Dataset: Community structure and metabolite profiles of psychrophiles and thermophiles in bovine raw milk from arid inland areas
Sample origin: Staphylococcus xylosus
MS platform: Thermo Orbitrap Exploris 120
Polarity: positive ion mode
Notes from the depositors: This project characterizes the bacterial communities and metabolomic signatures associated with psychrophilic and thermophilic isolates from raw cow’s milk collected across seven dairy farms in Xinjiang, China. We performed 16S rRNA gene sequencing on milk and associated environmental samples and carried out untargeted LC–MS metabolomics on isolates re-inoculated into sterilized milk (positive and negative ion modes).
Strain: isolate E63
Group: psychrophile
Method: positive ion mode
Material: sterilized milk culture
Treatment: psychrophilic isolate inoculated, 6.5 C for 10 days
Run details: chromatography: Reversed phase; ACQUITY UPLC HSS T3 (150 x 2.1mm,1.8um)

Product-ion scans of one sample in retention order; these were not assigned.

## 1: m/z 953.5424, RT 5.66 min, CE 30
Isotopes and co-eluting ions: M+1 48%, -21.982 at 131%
515.206 (23), 539.208 (7), 553.222 (6), 571.232 (30), 572.241 (6), 581.216 (13), 587.228 (100), 588.234 (66), 589.235 (16), 597.214 (13), 615.224 (30), 616.231 (13), 625.207 (8), 643.216 (65), 644.226 (12), 647.249 (7), 675.244 (56), 676.243 (15)

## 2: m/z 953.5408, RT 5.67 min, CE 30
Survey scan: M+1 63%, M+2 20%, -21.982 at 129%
515.206 (32), 516.209 (16), 529.220 (9), 539.202 (8), 571.235 (27), 572.228 (16), 581.217 (10), 587.229 (97), 588.233 (100), 589.238 (31), 597.214 (8), 615.223 (30), 616.228 (25), 643.217 (53), 644.222 (46), 647.254 (8), 675.245 (51), 676.247 (40)

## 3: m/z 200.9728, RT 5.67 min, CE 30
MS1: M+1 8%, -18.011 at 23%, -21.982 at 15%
50.737 (58), 50.958 (57), 61.599 (57), 101.243 (71), 130.160 (100), 132.428 (59), 142.756 (55), 154.673 (64)

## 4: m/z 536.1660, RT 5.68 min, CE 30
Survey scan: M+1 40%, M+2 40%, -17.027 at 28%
64.908 (8), 73.047 (9), 91.057 (8), 149.046 (30), 167.056 (18), 234.248 (8), 281.053 (24), 299.063 (100), 300.061 (14), 344.977 (17), 359.031 (20), 415.038 (11), 420.303 (9), 507.368 (8)

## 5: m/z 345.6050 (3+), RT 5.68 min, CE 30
123.117 (91), 143.095 (30), 166.882 (27), 202.109 (53), 311.297 (39), 368.354 (100), 800.169 (27)

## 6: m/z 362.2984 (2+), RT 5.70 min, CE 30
81.070 (14), 84.081 (6), 102.092 (100), 123.117 (51), 124.120 (4), 128.107 (5), 283.264 (45), 284.267 (8), 299.314 (4), 302.197 (39), 303.201 (7), 340.322 (76), 341.325 (16), 362.299 (5), 424.305 (4), 441.333 (8), 540.426 (19), 541.430 (8)

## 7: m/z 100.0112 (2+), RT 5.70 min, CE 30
55.054 (3), 56.050 (2), 59.061 (100), 60.045 (12), 83.013 (2), 83.086 (4), 92.949 (2), 131.503 (2), 182.424 (2)

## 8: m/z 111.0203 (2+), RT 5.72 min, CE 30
77.999 (17), 79.498 (33), 87.004 (37), 88.004 (45), 88.503 (100), 89.002 (10), 89.507 (17), 90.507 (9), 91.006 (31), 97.010 (10), 98.512 (22), 99.512 (44), 100.011 (67), 100.510 (11), 111.020 (22), 113.964 (11), 115.964 (6), 116.962 (9)

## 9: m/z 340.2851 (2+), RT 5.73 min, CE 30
81.070 (24), 84.081 (12), 97.102 (16), 102.092 (22), 111.117 (9), 123.117 (61), 140.143 (19), 171.196 (8), 258.171 (100), 259.175 (19), 283.264 (79), 284.269 (15), 380.283 (22), 397.307 (27), 416.475 (9)

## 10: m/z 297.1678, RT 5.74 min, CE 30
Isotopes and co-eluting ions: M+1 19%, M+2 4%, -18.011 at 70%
133.066 (4), 152.868 (4), 225.147 (11), 297.168 (100)

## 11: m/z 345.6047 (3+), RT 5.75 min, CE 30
123.117 (100), 140.145 (13), 184.135 (10), 193.139 (33), 193.641 (11), 202.107 (69), 203.111 (14), 302.197 (38), 311.295 (56), 312.298 (14), 324.220 (11), 326.269 (25), 368.353 (91), 369.356 (19), 568.464 (13), 643.423 (9), 852.913 (11), 881.354 (10)

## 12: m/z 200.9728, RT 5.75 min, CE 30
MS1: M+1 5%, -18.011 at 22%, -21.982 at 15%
103.180 (85), 138.063 (100)

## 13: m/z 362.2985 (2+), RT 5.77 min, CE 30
81.070 (20), 102.092 (100), 123.117 (41), 146.361 (13), 160.400 (14), 283.263 (42), 302.197 (32), 320.485 (15), 340.320 (74), 341.324 (19)

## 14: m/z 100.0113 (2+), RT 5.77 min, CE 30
55.055 (3), 59.061 (100), 60.044 (10), 72.081 (2), 75.151 (2), 83.013 (2), 106.496 (2)

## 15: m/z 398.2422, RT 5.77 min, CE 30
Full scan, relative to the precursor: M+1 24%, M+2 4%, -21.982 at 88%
184.074 (3), 264.269 (2), 398.242 (100)

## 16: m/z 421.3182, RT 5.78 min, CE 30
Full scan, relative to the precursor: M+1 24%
376.260 (100), 377.263 (18)

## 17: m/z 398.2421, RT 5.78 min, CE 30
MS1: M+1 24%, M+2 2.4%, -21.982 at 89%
184.074 (2), 264.269 (1), 398.242 (100)

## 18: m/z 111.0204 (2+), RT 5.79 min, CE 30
77.999 (17), 79.498 (31), 87.004 (35), 88.004 (41), 88.503 (100), 89.002 (10), 89.507 (15), 90.507 (9), 91.006 (29), 97.010 (9), 98.512 (20), 99.512 (41), 100.011 (65), 100.510 (11), 111.020 (23), 113.964 (10), 115.964 (5), 116.962 (8)

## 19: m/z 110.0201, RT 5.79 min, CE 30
42.034 (19), 59.049 (1), 68.993 (2), 77.999 (16), 78.999 (1), 86.007 (1), 87.004 (36), 88.004 (17), 89.008 (2), 90.008 (3), 91.006 (4), 96.009 (1), 97.010 (4), 98.014 (3), 99.014 (3), 100.011 (7), 107.020 (1), 110.020 (100)

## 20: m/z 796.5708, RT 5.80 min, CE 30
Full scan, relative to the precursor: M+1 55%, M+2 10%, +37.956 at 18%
183.907 (15), 184.074 (61), 348.784 (18), 369.774 (16), 376.259 (100)

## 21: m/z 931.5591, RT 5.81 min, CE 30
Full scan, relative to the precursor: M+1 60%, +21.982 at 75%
517.225 (4), 561.214 (6), 565.245 (100), 566.252 (87), 567.256 (14), 575.230 (15), 576.233 (3), 593.240 (24), 594.245 (6), 603.225 (11), 621.235 (12), 622.238 (3), 625.266 (6), 635.251 (19), 636.254 (5), 653.261 (14), 654.263 (3), 844.551 (5)

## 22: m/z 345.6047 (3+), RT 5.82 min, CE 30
123.117 (100), 131.178 (14), 145.051 (17), 193.138 (38), 202.108 (66), 302.197 (54), 311.294 (55), 326.270 (39), 368.353 (100), 369.356 (25), 908.717 (17), 982.843 (17)

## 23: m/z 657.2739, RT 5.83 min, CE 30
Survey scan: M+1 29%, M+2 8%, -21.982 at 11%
134.994 (15), 172.041 (15), 195.064 (49), 209.079 (25), 213.074 (28), 281.100 (86), 282.281 (36), 295.116 (82), 299.110 (62), 325.876 (15), 367.138 (57), 381.154 (100), 385.147 (65), 467.187 (68), 471.186 (43), 553.227 (51), 557.221 (22), 657.268 (62)

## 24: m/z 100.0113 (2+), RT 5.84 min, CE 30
59.061 (100), 60.045 (11), 60.140 (4), 70.664 (4), 74.946 (4), 83.014 (5), 196.930 (4)

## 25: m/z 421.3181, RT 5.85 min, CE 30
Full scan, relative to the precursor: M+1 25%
376.260 (100), 377.263 (17)

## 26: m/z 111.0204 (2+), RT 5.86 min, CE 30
77.999 (10), 78.999 (5), 79.498 (32), 87.004 (29), 88.004 (39), 88.503 (100), 89.002 (8), 89.507 (11), 90.507 (8), 91.006 (29), 97.010 (8), 98.512 (15), 99.512 (41), 100.011 (59), 100.510 (11), 111.020 (21), 113.964 (8), 116.962 (7)

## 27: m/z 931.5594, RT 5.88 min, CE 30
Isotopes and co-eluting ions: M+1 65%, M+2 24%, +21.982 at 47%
517.224 (4), 561.214 (6), 565.245 (100), 566.252 (86), 567.256 (14), 575.230 (14), 576.232 (3), 593.240 (23), 594.243 (6), 603.225 (10), 621.235 (12), 622.238 (3), 625.267 (7), 635.251 (18), 636.254 (5), 653.261 (13), 654.265 (3), 844.549 (5)

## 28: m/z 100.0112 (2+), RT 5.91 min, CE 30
55.018 (2), 55.054 (2), 59.061 (100), 60.044 (11), 72.045 (2), 83.013 (2), 83.086 (2)

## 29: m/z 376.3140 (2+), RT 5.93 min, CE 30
81.070 (10), 85.065 (21), 102.092 (18), 123.117 (34), 140.144 (17), 184.134 (23), 202.108 (62), 302.195 (21), 311.295 (75), 312.300 (15), 324.218 (20), 326.269 (67), 326.773 (29), 341.245 (17), 368.353 (100), 369.357 (24), 611.502 (24), 612.503 (13)

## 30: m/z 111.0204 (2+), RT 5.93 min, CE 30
77.999 (12), 78.999 (5), 79.498 (29), 87.004 (28), 88.004 (38), 88.503 (100), 89.002 (9), 89.507 (14), 90.507 (8), 91.006 (35), 97.010 (10), 98.512 (17), 99.512 (45), 100.011 (73), 100.510 (12), 111.020 (27), 113.964 (9), 116.962 (8)

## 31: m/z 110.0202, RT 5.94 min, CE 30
42.034 (20), 59.049 (1), 68.994 (2), 77.999 (15), 78.999 (2), 86.007 (1), 87.004 (37), 88.004 (20), 89.008 (3), 90.009 (3), 91.006 (5), 96.010 (1), 97.010 (5), 98.014 (5), 99.014 (3), 100.011 (8), 110.020 (100)

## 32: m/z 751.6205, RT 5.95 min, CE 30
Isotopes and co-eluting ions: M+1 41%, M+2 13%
102.092 (4), 123.117 (8), 128.107 (3), 162.077 (4), 184.170 (16), 202.108 (9), 302.198 (11), 311.294 (11), 324.217 (4), 368.353 (100), 369.357 (13), 394.370 (6), 450.432 (3), 611.501 (5), 651.533 (11), 652.534 (2), 751.626 (15)

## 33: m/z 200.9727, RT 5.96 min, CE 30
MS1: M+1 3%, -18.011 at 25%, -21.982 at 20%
102.092 (93), 127.074 (92), 159.118 (100)

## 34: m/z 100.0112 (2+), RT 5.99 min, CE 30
55.054 (3), 59.060 (100), 60.045 (10), 72.081 (2), 83.085 (3)

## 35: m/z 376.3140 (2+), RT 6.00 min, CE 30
81.070 (13), 84.081 (6), 102.091 (100), 123.117 (51), 124.121 (4), 125.921 (4), 128.107 (7), 234.181 (4), 302.197 (47), 311.295 (49), 312.300 (9), 368.353 (89), 369.356 (19), 376.313 (7), 424.306 (5), 441.337 (6), 568.457 (13), 569.464 (6)

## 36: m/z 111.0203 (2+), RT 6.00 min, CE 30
77.999 (12), 79.498 (33), 87.004 (28), 88.004 (40), 88.503 (100), 89.002 (10), 89.507 (16), 90.507 (11), 91.006 (37), 97.010 (11), 98.512 (20), 99.512 (49), 100.011 (80), 100.510 (12), 111.020 (27), 113.964 (8), 115.964 (5), 116.962 (6)

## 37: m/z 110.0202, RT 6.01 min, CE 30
42.034 (21), 59.049 (1), 68.993 (2), 77.999 (14), 78.999 (2), 86.007 (1), 87.004 (37), 88.004 (19), 89.008 (5), 90.008 (3), 91.006 (5), 96.010 (1), 97.010 (5), 98.014 (5), 99.014 (4), 100.011 (8), 107.019 (1), 110.020 (100)

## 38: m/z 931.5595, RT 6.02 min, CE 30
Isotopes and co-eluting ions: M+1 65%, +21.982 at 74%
517.224 (4), 538.257 (3), 561.214 (6), 565.245 (100), 566.251 (84), 567.256 (15), 575.230 (12), 593.240 (23), 594.244 (5), 603.225 (9), 621.235 (12), 625.266 (6), 635.251 (17), 636.254 (5), 653.261 (13), 654.266 (3), 816.554 (3), 844.551 (5)

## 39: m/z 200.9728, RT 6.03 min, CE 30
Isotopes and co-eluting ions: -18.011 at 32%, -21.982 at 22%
48.824 (75), 52.274 (100), 63.283 (72), 69.789 (73), 109.500 (79), 110.923 (77), 119.058 (86), 129.433 (81)

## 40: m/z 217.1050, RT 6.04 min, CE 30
59.155 (6), 109.987 (6), 217.105 (100)

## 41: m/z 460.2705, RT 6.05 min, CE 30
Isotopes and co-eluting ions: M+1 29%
50.462 (9), 119.086 (100), 135.081 (47)

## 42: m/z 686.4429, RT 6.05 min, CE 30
73.047 (7), 91.058 (4), 149.045 (4), 187.112 (21), 188.115 (6), 221.085 (4), 239.095 (4), 264.268 (5), 269.191 (3), 282.280 (10), 283.283 (7), 285.010 (3), 300.290 (5), 357.069 (3), 359.029 (8), 360.029 (5), 361.026 (11), 686.440 (100)

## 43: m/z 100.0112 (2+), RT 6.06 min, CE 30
55.055 (2), 59.060 (100), 60.044 (10), 83.086 (3)

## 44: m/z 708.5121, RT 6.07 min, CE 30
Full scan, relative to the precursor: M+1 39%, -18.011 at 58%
184.074 (2), 368.352 (2), 439.204 (16), 440.207 (3), 495.266 (100), 496.270 (21), 551.329 (59), 552.334 (13), 607.393 (19), 608.397 (6), 663.458 (2)

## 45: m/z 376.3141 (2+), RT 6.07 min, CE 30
81.070 (15), 84.081 (6), 95.086 (5), 102.091 (100), 103.095 (5), 123.117 (49), 128.107 (4), 302.197 (40), 303.201 (6), 311.295 (42), 312.299 (8), 328.322 (3), 368.353 (84), 369.356 (18), 424.309 (5), 441.333 (8), 568.458 (20), 569.464 (6)

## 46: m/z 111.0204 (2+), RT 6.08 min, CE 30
77.999 (13), 79.498 (31), 87.004 (34), 88.004 (44), 88.503 (100), 89.002 (9), 89.507 (17), 90.507 (10), 91.006 (40), 97.010 (11), 98.512 (21), 99.512 (54), 100.011 (85), 100.510 (13), 111.020 (39), 113.964 (9), 115.964 (5), 116.962 (7)

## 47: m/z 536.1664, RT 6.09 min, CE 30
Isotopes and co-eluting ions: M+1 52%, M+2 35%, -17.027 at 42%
73.047 (11), 91.058 (7), 138.151 (7), 149.045 (32), 167.056 (31), 223.067 (10), 239.095 (13), 281.052 (27), 282.281 (7), 299.062 (100), 300.063 (22), 344.976 (16), 359.031 (10), 366.054 (7), 415.039 (10)

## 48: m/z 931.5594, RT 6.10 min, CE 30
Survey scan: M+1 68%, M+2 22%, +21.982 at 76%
517.225 (4), 561.214 (6), 565.245 (100), 566.252 (85), 567.256 (15), 575.230 (14), 576.231 (3), 593.240 (24), 594.244 (6), 603.225 (9), 621.235 (12), 625.266 (6), 635.251 (18), 636.254 (5), 653.261 (13), 654.264 (4), 816.552 (4), 844.550 (5)

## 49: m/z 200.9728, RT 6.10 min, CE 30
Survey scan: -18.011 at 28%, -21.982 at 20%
59.030 (100)

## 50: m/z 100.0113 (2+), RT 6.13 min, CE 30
55.054 (4), 59.060 (100), 60.044 (11), 72.045 (2), 72.081 (2), 83.013 (2), 83.086 (3)

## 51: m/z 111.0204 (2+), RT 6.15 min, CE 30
69.070 (11), 77.999 (14), 79.498 (27), 87.004 (41), 88.004 (44), 88.503 (100), 89.001 (9), 89.507 (24), 90.507 (11), 91.006 (42), 97.010 (12), 98.512 (33), 99.512 (60), 100.011 (87), 100.510 (16), 111.020 (52), 113.964 (12), 116.962 (9)

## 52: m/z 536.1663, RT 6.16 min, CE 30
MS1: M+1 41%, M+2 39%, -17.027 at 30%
73.047 (13), 91.058 (11), 114.073 (5), 149.045 (27), 167.056 (27), 190.071 (7), 221.085 (4), 223.065 (7), 225.044 (5), 239.096 (12), 281.050 (24), 282.051 (4), 282.279 (8), 299.063 (100), 300.061 (15), 344.978 (26), 359.030 (10), 415.038 (16)

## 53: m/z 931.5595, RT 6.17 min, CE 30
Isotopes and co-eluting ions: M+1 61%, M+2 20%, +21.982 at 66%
517.224 (4), 561.215 (6), 565.245 (100), 566.251 (84), 567.256 (14), 575.230 (13), 593.240 (23), 594.243 (5), 603.225 (9), 621.235 (13), 622.239 (3), 625.266 (6), 635.251 (17), 636.254 (4), 653.261 (13), 654.265 (3), 816.555 (3), 844.551 (4)

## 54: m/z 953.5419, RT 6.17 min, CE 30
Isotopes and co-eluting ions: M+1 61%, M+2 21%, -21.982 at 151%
515.206 (27), 529.220 (7), 571.232 (31), 572.236 (9), 581.218 (15), 587.228 (100), 588.234 (67), 589.238 (12), 597.212 (11), 599.228 (7), 615.222 (37), 616.227 (12), 625.208 (10), 643.217 (66), 644.221 (16), 647.247 (8), 675.244 (59), 676.246 (15)

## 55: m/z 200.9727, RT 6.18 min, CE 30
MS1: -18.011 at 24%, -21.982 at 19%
79.105 (81), 149.075 (81), 159.117 (100)

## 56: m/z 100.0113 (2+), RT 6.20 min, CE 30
50.672 (3), 52.575 (3), 55.054 (6), 58.078 (4), 59.061 (100), 60.045 (11), 68.559 (4), 78.481 (4), 94.124 (3), 150.409 (4)

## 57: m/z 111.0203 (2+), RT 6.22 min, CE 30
77.999 (28), 79.498 (31), 87.004 (57), 88.004 (50), 88.503 (100), 89.002 (13), 89.507 (32), 90.507 (11), 91.006 (30), 97.010 (12), 98.512 (36), 99.512 (55), 100.011 (66), 100.510 (14), 111.020 (28), 113.964 (18), 116.962 (6), 131.975 (7)

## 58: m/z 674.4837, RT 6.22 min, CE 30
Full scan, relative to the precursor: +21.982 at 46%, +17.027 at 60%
71.086 (46), 81.070 (100), 83.086 (64), 85.102 (34), 92.119 (28), 95.086 (92), 97.102 (82), 109.101 (49), 121.101 (47), 122.106 (31), 149.132 (36), 155.010 (56), 184.075 (33), 430.144 (33), 577.517 (83)

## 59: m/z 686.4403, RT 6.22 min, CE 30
73.047 (6), 91.058 (4), 149.045 (4), 167.056 (2), 187.112 (9), 221.086 (3), 225.043 (3), 239.095 (3), 264.270 (4), 282.280 (8), 283.283 (5), 285.010 (2), 287.009 (2), 357.071 (3), 359.027 (6), 360.030 (5), 361.027 (8), 686.440 (100)

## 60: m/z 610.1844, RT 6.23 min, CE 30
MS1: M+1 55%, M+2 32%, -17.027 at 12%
73.047 (49), 91.057 (29), 114.074 (12), 149.045 (18), 167.055 (20), 221.085 (21), 239.095 (34), 281.052 (13), 285.010 (75), 286.011 (9), 299.061 (40), 344.978 (11), 355.070 (100), 356.072 (24), 400.985 (11), 415.037 (9), 418.995 (18), 497.270 (10)

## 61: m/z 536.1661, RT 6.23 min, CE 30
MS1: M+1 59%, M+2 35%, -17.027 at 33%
73.047 (17), 91.058 (9), 114.074 (9), 149.045 (29), 167.056 (24), 184.074 (13), 223.064 (8), 225.044 (6), 239.095 (10), 281.051 (25), 282.279 (6), 283.172 (9), 299.062 (100), 300.064 (14), 344.977 (28), 345.977 (9), 359.031 (15), 415.038 (18)

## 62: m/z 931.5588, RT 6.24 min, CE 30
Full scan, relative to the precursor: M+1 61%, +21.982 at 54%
517.224 (4), 561.214 (6), 565.245 (100), 566.251 (85), 567.255 (15), 575.229 (13), 576.233 (3), 593.240 (24), 594.243 (6), 603.225 (9), 621.235 (12), 625.266 (6), 635.250 (17), 636.254 (5), 653.261 (13), 654.264 (4), 816.555 (3), 844.549 (4)

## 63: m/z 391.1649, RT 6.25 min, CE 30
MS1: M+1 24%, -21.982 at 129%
57.070 (17), 80.967 (4), 89.061 (5), 149.023 (27), 184.074 (12), 264.269 (12), 283.349 (4), 308.198 (13), 316.095 (5), 343.424 (4), 374.244 (9), 391.165 (100)

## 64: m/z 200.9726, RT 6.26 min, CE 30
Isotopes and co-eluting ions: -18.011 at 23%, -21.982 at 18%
132.403 (79), 170.959 (79), 188.680 (100)

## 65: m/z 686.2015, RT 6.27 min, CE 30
73.047 (70), 91.058 (38), 149.045 (38), 167.056 (26), 187.112 (100), 221.085 (30), 225.043 (37), 239.095 (28), 264.269 (31), 282.280 (78), 283.284 (50), 285.010 (29), 300.289 (31), 301.294 (30), 355.070 (29), 359.029 (92), 360.029 (77), 361.028 (68)

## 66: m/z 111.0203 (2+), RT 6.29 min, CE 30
77.999 (47), 79.498 (30), 87.004 (100), 87.506 (12), 88.004 (51), 88.503 (93), 89.002 (13), 89.507 (39), 90.507 (11), 91.006 (27), 97.010 (12), 98.512 (66), 99.512 (64), 100.011 (62), 100.510 (13), 111.020 (34), 113.964 (29), 131.974 (11)

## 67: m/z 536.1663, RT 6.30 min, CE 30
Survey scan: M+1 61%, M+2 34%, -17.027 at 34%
73.047 (14), 91.057 (11), 149.045 (26), 167.055 (23), 184.074 (7), 223.064 (6), 239.096 (10), 281.051 (23), 282.282 (5), 299.062 (100), 300.061 (15), 322.078 (6), 326.968 (6), 344.977 (26), 345.978 (6), 359.029 (13), 415.038 (13), 416.038 (5)

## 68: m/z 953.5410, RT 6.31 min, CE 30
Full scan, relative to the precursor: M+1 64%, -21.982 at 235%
515.206 (27), 529.222 (7), 571.233 (29), 572.236 (8), 581.217 (13), 587.227 (100), 588.234 (69), 589.238 (11), 597.212 (11), 599.228 (6), 615.222 (35), 616.226 (12), 625.205 (10), 643.217 (60), 644.220 (17), 647.248 (7), 675.244 (54), 676.246 (14)

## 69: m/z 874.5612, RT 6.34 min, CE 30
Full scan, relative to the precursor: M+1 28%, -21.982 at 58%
97.065 (4), 535.234 (1), 595.258 (1), 596.263 (1), 732.480 (1), 845.564 (4), 846.568 (3), 847.581 (1), 874.561 (100)

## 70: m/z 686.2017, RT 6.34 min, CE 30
73.047 (100), 91.058 (43), 149.045 (38), 187.112 (84), 221.085 (35), 225.044 (47), 239.096 (45), 264.270 (42), 282.280 (86), 283.283 (55), 285.011 (36), 299.063 (32), 301.294 (31), 342.020 (33), 355.069 (40), 359.029 (94), 360.030 (82), 361.028 (92)

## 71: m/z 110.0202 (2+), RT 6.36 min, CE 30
77.500 (6), 77.999 (46), 86.007 (4), 86.506 (11), 87.004 (100), 87.505 (5), 88.004 (11), 89.008 (4), 89.507 (53), 90.008 (3), 98.014 (6), 98.512 (62), 99.013 (4), 99.512 (14), 110.020 (43), 113.964 (27), 131.974 (11), 154.990 (7)

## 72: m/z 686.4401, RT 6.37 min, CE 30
73.047 (4), 91.058 (3), 114.074 (3), 149.045 (2), 167.056 (2), 187.112 (3), 225.043 (2), 239.095 (2), 264.269 (2), 282.280 (5), 283.283 (4), 285.010 (2), 300.290 (2), 357.068 (2), 359.029 (6), 360.030 (4), 361.027 (7), 686.440 (100)

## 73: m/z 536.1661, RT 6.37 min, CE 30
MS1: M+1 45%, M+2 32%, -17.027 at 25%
73.047 (14), 91.057 (10), 114.074 (7), 149.045 (27), 167.056 (30), 184.074 (6), 221.085 (6), 223.064 (6), 225.042 (6), 239.096 (9), 281.052 (25), 282.280 (7), 299.062 (100), 300.063 (16), 322.078 (6), 344.978 (26), 359.031 (13), 415.036 (16)

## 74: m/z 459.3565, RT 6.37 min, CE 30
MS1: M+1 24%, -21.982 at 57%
51.041 (4), 87.891 (1), 459.357 (100)
